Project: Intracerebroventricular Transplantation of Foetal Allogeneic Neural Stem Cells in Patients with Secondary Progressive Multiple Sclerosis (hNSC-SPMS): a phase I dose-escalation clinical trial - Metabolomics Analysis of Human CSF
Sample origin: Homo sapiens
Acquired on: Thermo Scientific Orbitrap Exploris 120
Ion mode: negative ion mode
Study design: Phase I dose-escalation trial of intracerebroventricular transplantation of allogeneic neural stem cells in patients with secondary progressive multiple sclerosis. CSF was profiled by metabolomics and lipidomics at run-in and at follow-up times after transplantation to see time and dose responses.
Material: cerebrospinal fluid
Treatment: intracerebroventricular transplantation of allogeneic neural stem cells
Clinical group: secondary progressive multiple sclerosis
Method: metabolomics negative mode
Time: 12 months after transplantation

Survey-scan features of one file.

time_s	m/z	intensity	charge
178	84.951	7.0e4	-
179	731.176	9.4e5	1
179	299.026	7.4e5	-
179	374.044	4.9e5	-
179	445.085	4.8e5	1
179	687.168	4.0e5	1
179	375.042	3.6e5	-
179	707.077	1.2e5	-
179	507.086	1.2e5	-
179	299.081	1.1e5	-
179	301.023	1.1e5	-
179	225.032	7.6e4	-
179	450.044	7.6e4	-
179	519.103	7.5e4	-
179	587.107	6.6e4	-
179	134.895	1.3e6	-
179	134.865	7.3e5	-
179	463.096	1.0e5	-
179	759.170	9.1e4	-
179	146.035	8.3e4	-
179	371.066	1.1e6	1
179	721.128	1.1e6	1
179	166.040	5.7e5	-
179	748.146	3.7e5	1
179	731.156	1.4e5	-
179	137.892	8.4e4	-
179	505.052	7.8e4	-
179	391.073	6.8e4	-
179	415.307	1.3e6	1
179	141.017	1.2e6	-
179	802.109	3.8e5	-
179	209.013	2.2e5	-
179	401.291	1.6e5	-
179	387.097	1.4e5	-
179	773.204	1.3e5	-
179	101.024	1.3e5	-
179	431.069	1.2e5	-
179	201.957	1.0e5	-
179	167.020	1.0e5	-
179	876.144	6.5e4	-
180	132.868	1.4e6	-
180	391.262	4.6e5	1
180	136.863	3.6e5	-
180	733.174	1.5e5	-
180	92.928	1.4e5	-
180	425.071	1.2e5	-
180	655.141	1.0e5	-
180	343.171	9.1e4	-
180	133.992	8.1e4	-
180	171.139	7.3e4	-
180	267.233	5.7e5	1
180	726.178	4.5e5	1
180	598.117	1.9e5	-
180	174.887	1.3e5	-
180	869.164	9.8e4	-
180	809.163	8.4e4	-
180	631.079	7.2e4	-
180	215.033	6.5e4	-
180	504.122	6.3e4	-
180	127.897	8.9e4	-
181	167.837	1.3e5	-
181	820.563	6.5e4	-
181	403.307	6.9e5	1
181	379.262	3.9e5	-
181	381.259	1.1e5	-
181	795.147	9.1e4	-
181	871.165	7.3e4	-
181	110.976	6.9e4	-
181	857.093	4.3e5	1
181	579.070	1.5e5	1
181	645.130	8.3e4	-
181	797.145	7.3e4	-
181	138.860	9.4e4	-
182	603.086	3.6e5	-
182	214.859	6.9e4	-
182	304.964	3.6e5	-
182	727.075	3.6e5	1
182	599.060	3.2e5	1
182	437.025	2.2e5	-
182	725.126	1.9e5	1
182	700.145	1.5e5	-
182	732.134	1.3e5	-
182	702.165	1.0e5	-
182	509.064	8.3e5	1
182	671.154	6.8e5	1
182	539.093	5.1e5	1
182	567.088	4.7e5	1
182	120.032	3.4e5	-
182	579.041	1.7e5	-
182	747.116	1.4e5	-
182	701.164	1.3e5	-
182	746.118	1.2e5	-
182	728.103	1.1e5	-
182	467.054	9.4e4	-
182	158.912	9.0e4	-
182	947.143	6.8e4	-
183	604.087	2.4e5	1
183	600.079	1.9e5	-
183	66.010	1.4e5	-
183	160.937	1.3e5	-
183	723.108	1.2e6	1
183	80.917	5.6e5	-
183	750.127	2.8e5	-
183	655.068	2.0e5	1
183	885.112	1.7e5	-
183	82.954	1.5e5	-
183	135.042	9.5e4	-
183	713.110	9.0e4	-
183	789.145	1.4e6	1
183	821.117	5.5e5	1
183	522.137	3.5e5	-
183	653.086	1.2e5	-
183	787.147	1.1e5	-
183	748.166	1.1e5	-
183	147.019	7.0e4	-
184	811.142	1.2e6	1
184	806.134	1.1e6	1
184	838.161	3.2e5	1
184	661.125	2.8e5	1
184	881.083	2.3e5	1
184	919.057	1.9e5	-
184	298.046	1.8e5	-
184	824.115	1.4e5	-
184	93.021	1.1e5	-
184	786.145	1.0e5	-
184	760.171	1.0e5	-
184	949.142	8.5e4	-
184	377.299	6.6e4	-
184	65.015	9.0e5	-
184	797.145	4.4e5	1
184	796.148	3.6e5	-
184	707.077	3.5e5	1
184	917.059	2.4e5	-
184	893.101	1.5e5	1
184	759.171	1.2e5	-
184	823.166	1.2e5	1
184	734.095	1.1e5	1
184	776.167	1.1e5	-
184	775.165	8.8e4	-
184	315.058	7.1e4	-
184	126.965	6.2e5	-
184	579.070	3.1e5	1
184	224.803	6.5e4	-
184	669.121	1.1e6	1
184	599.078	4.5e5	-
184	727.103	2.8e5	-
184	822.166	1.3e5	-
184	465.144	9.3e4	-
184	242.060	8.0e4	-
184	138.860	7.5e4	-
184	142.020	6.7e4	-
185	795.147	4.7e5	-
185	523.133	2.3e5	-
185	431.033	1.9e5	-
185	509.119	7.7e4	-
185	871.165	7.5e4	-
185	799.143	1.3e5	-
185	703.118	7.7e4	-
185	143.991	6.6e4	-
185	869.165	9.0e4	-
185	524.112	2.5e5	-
185	523.062	1.7e5	1
185	149.061	9.9e4	-
185	329.288	7.1e4	-
186	391.306	8.5e5	-
186	445.139	5.6e5	-
186	367.244	2.3e5	-
186	449.295	1.9e5	-
186	505.052	1.4e5	-
186	425.071	1.1e5	-
186	222.125	9.1e4	-
186	367.215	8.0e4	-
186	316.075	7.7e4	-
186	115.040	7.3e4	-
186	119.933	6.8e4	-
186	221.067	6.3e4	-
186	91.022	6.6e5	-
186	155.002	6.3e5	-
186	745.118	2.1e5	1
186	844.607	1.7e5	1
186	781.094	1.3e5	1
186	277.184	1.1e5	-
186	940.053	9.7e4	1
186	702.597	9.6e4	-
186	372.294	9.0e4	-
186	357.014	8.8e4	-
186	369.259	6.9e4	-
186	171.139	6.9e4	-
186	71.014	6.5e4	-
186	353.200	6.4e4	-
186	821.117	7.3e5	1
186	126.905	5.7e5	-
186	803.106	3.7e5	-
186	884.112	3.1e5	1
186	242.176	2.2e5	-
186	412.343	1.6e5	-
186	93.021	1.2e5	-
186	377.290	1.1e5	-
186	939.053	9.9e4	-
186	172.958	7.4e4	-
186	385.118	4.8e5	1
186	371.066	3.7e5	1
186	300.026	1.8e5	-
186	611.384	1.4e5	-
186	388.299	1.4e5	-
186	446.139	1.2e5	-
186	594.376	1.0e5	-
186	226.025	6.5e4	-
187	225.025	5.1e5	-
187	241.039	2.2e5	-
187	447.064	1.7e5	-
187	103.040	1.2e5	-
187	463.095	1.1e5	-
187	421.095	9.6e4	-
187	279.164	8.5e4	-
187	349.055	7.7e4	-
187	171.103	7.7e4	-
187	445.085	1.3e6	1
187	299.026	7.6e5	-
187	374.044	4.0e5	-
187	375.042	3.3e5	-
187	505.106	1.1e5	-
187	194.906	1.0e5	-
187	110.976	7.9e4	-
187	128.035	7.3e4	-
187	469.312	7.3e4	-
187	491.359	3.2e5	1
187	521.101	2.6e5	1
187	467.315	2.4e5	-
187	389.040	2.2e5	-
187	519.104	1.6e5	1
187	301.023	1.4e5	-
187	465.307	1.2e5	-
187	481.062	9.8e4	-
188	614.125	5.5e5	1
188	551.130	5.1e5	1
188	78.919	5.0e5	-
188	873.142	1.3e5	-
188	801.067	8.6e4	-
188	227.202	8.5e4	-
188	441.263	1.7e5	-
188	599.526	1.4e5	-
188	872.145	1.2e5	-
188	799.069	1.0e5	-
188	767.043	9.0e4	-
188	130.957	8.3e4	-
188	687.578	7.4e4	-
188	595.102	9.0e5	1
188	368.266	3.2e5	-
188	163.040	1.0e5	-
188	140.986	6.6e4	-
188	160.943	6.4e4	-
188	631.078	8.7e5	1
188	511.359	8.4e5	-
188	126.905	5.6e5	-
188	658.097	2.5e5	1
188	277.051	2.4e5	-
188	536.381	2.2e5	1
188	165.019	1.4e5	-
188	721.128	1.2e5	-
188	645.130	1.1e5	-
188	285.083	9.8e4	-
188	173.046	8.0e4	-
188	663.506	7.1e4	-
188	367.270	7.0e4	-
188	723.126	6.8e4	1
188	807.603	6.4e4	1
189	511.473	7.5e5	1
189	417.341	7.3e5	1
189	729.626	6.8e5	1
189	275.054	6.2e5	-
189	495.318	3.9e5	1
189	161.914	2.2e5	-
189	561.438	2.0e5	1
189	301.238	1.9e5	-
189	717.356	1.5e5	1
189	180.034	1.5e5	-
189	132.900	1.4e5	-
189	613.560	1.2e5	-
189	291.210	1.2e5	-
189	485.271	1.2e5	-
189	115.004	1.1e5	-
189	393.296	9.8e4	-
189	276.054	7.8e4	-
189	171.832	7.1e4	-
189	153.869	6.8e4	-
189	337.236	6.6e5	1
189	533.455	5.6e5	1
189	313.192	2.9e5	1
189	395.151	1.3e5	-
189	323.220	1.3e5	-
189	789.592	1.2e5	-
189	734.096	1.3e6	1
189	927.340	3.6e5	1
189	311.296	2.9e5	1
189	792.033	1.6e5	3
189	881.083	1.4e5	1
189	248.582	1.1e5	-
189	917.060	1.0e5	-
189	955.121	9.0e4	-
189	793.033	8.7e4	3
189	919.058	8.2e4	-
189	80.002	7.4e4	-
189	291.200	7.3e4	-
189	731.121	8.9e5	1
189	789.036	7.6e5	1
189	717.105	2.9e5	1
189	160.937	1.3e5	-
190	78.919	4.2e5	-
190	242.176	2.5e5	-
190	157.123	1.2e5	-
190	241.217	8.0e4	-
190	902.522	7.1e4	-
191	141.017	1.2e6	-
191	929.133	6.7e5	1
191	575.105	4.1e5	1
191	581.140	3.0e5	1
191	593.373	2.5e5	-
191	953.123	1.3e5	-
191	595.156	1.3e6	1
191	445.085	9.8e5	1
191	893.156	7.3e5	1
191	598.131	3.9e5	1
191	956.151	1.9e5	1
191	845.610	7.8e4	-
191	806.105	7.5e4	-
191	136.863	3.6e5	-
191	117.933	1.0e5	-
191	875.143	9.1e4	-
191	517.152	6.6e4	-
191	78.919	4.5e5	-
192	365.218	6.7e5	1
192	510.365	5.9e5	-
192	745.118	5.5e5	1
192	595.102	5.2e5	1
192	611.544	4.9e5	1
192	305.197	4.9e5	1
192	248.080	3.7e5	-
192	896.154	2.9e5	1
192	781.094	2.8e5	1
192	519.391	2.6e5	1
192	377.237	2.5e5	-
192	473.385	2.3e5	-
192	363.252	2.1e5	-
192	425.185	1.5e5	-
192	655.068	1.5e5	-
192	351.203	1.2e5	-
192	808.114	1.2e5	1
192	594.375	1.1e5	-
192	656.069	1.1e5	-
192	958.151	1.0e5	1
192	755.641	1.0e5	1
192	525.112	9.7e4	-
192	372.065	9.7e4	-
192	817.158	8.9e4	1
192	502.086	8.7e4	-
192	647.128	8.1e4	-
192	179.035	8.0e4	-
192	521.334	7.9e4	-
192	805.159	7.7e4	-
192	526.109	7.4e4	-
192	266.151	7.0e4	-
192	867.186	6.6e4	-
192	341.174	5.2e5	1
192	89.024	3.6e5	-
192	873.143	1.3e5	1
192	669.120	1.2e5	-
192	871.144	1.2e5	-
192	535.403	9.1e4	-
192	339.327	8.3e4	-
192	237.099	7.1e4	-
192	261.985	1.0e5	-
192	641.107	9.0e4	-
192	631.078	7.6e5	1
192	221.121	6.4e5	-
192	126.905	5.8e5	-
192	655.123	5.0e5	1
192	68.996	3.7e5	-
192	118.970	9.9e4	-
192	255.088	7.2e4	-
193	216.854	6.5e5	-
193	857.093	3.9e5	1
193	822.117	1.2e5	-
193	884.112	7.9e4	1
193	301.023	6.9e4	-
193	685.115	2.7e5	1
193	116.972	2.2e5	-
193	201.906	9.3e4	-
194	136.892	8.5e5	-
194	137.892	9.8e4	-
194	240.081	8.4e4	-
194	78.919	5.6e5	-
194	701.594	1.8e5	-
194	172.958	1.0e5	-
194	820.563	8.2e4	-
194	158.871	7.6e4	-
194	429.213	1.0e5	-
194	457.226	1.2e6	1
194	400.307	7.6e5	1
194	657.138	3.8e5	1
